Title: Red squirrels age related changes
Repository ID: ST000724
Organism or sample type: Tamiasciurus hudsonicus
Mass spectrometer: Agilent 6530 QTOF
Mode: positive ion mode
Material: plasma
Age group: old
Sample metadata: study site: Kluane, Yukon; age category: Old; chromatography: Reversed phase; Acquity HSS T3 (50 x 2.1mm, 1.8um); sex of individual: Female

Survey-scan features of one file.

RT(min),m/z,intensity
24.84,186.981,8.6e3
24.84,403.774,4.7e3
24.86,795.060,4.0e3
24.86,398.289,3.8e3
24.87,766.573,8.5e3
24.87,818.601,5.0e3
24.89,771.570,5.5e3
24.91,746.602,5.8e3
24.92,788.544,1.1e4
24.92,781.057,5.5e3
24.92,772.070,5.4e3
24.93,779.560,2.5e4
24.93,790.556,4.4e3
24.94,780.572,1.9e4
24.94,478.330,1.8e4
24.94,339.183,9.6e3
24.94,421.267,5.8e3
24.94,407.757,5.1e3
24.95,591.263,7.4e3
24.96,804.569,4.0e3
24.97,733.620,1.6e4
24.97,127.958,5.4e3
24.97,755.603,4.5e3
24.97,168.982,2.1e4
24.97,84.960,2.0e4
24.97,145.954,1.1e4
24.97,140.995,9.4e3
24.97,425.769,4.7e3
24.97,805.597,4.5e3
24.97,820.069,4.2e3
24.98,184.985,2.4e4
24.98,141.959,8.6e3
24.98,173.961,5.3e3
24.99,436.776,1.6e4
24.99,99.969,9.8e3
24.99,416.779,8.2e3
24.99,817.059,5.1e3
24.99,619.293,4.9e3
25.00,748.587,9.7e3
25.00,756.592,4.9e3
25.01,445.368,7.0e3
25.01,101.965,4.1e3
25.02,767.602,1.2e4
25.02,774.599,5.0e3
25.02,798.599,2.3e4
25.02,792.580,2.0e4
25.02,820.581,9.6e3
25.03,504.346,8.7e3
25.03,805.572,8.1e3
25.03,617.278,4.0e3
25.04,821.079,3.8e3
25.05,424.777,1.8e4
25.05,818.074,9.3e3
25.05,506.361,6.5e3
25.05,826.560,4.2e3
25.05,744.565,3.8e3
25.07,829.571,7.7e3
25.07,838.568,4.0e3
25.10,768.555,5.8e3
25.21,744.556,2.2e4
25.22,805.571,1.9e4
25.22,815.058,7.1e3
25.22,766.548,4.1e3
25.22,421.764,6.9e3
25.22,818.070,4.1e3
25.23,832.583,2.1e4
25.23,506.361,1.2e4
25.23,337.168,7.1e3
25.23,434.274,4.4e3
25.24,782.591,7.7e3
25.24,424.778,4.8e3
25.24,420.764,4.3e3
25.25,858.596,1.5e4
25.25,720.590,1.1e4
25.26,771.631,6.2e3
25.27,817.672,9.6e3
25.28,799.581,6.1e3
25.29,758.599,1.5e4
25.29,819.077,4.9e3
25.30,759.614,9.7e3
25.30,406.777,9.4e3
25.30,822.085,5.4e3
25.30,802.593,4.6e3
25.31,760.594,7.1e3
25.31,780.580,5.9e3
25.32,429.373,6.6e3
25.34,821.600,5.5e3
25.34,866.545,3.8e3
25.35,792.589,1.6e4
25.35,142.990,4.8e3
25.36,818.604,1.2e4
25.36,369.352,9.6e3
25.36,669.558,9.4e3
25.36,965.702,5.9e3
25.36,539.407,5.8e3
25.36,961.675,5.6e3
25.36,798.609,5.6e3
25.36,937.673,5.6e3
25.36,671.573,5.1e3
25.36,901.724,4.2e3
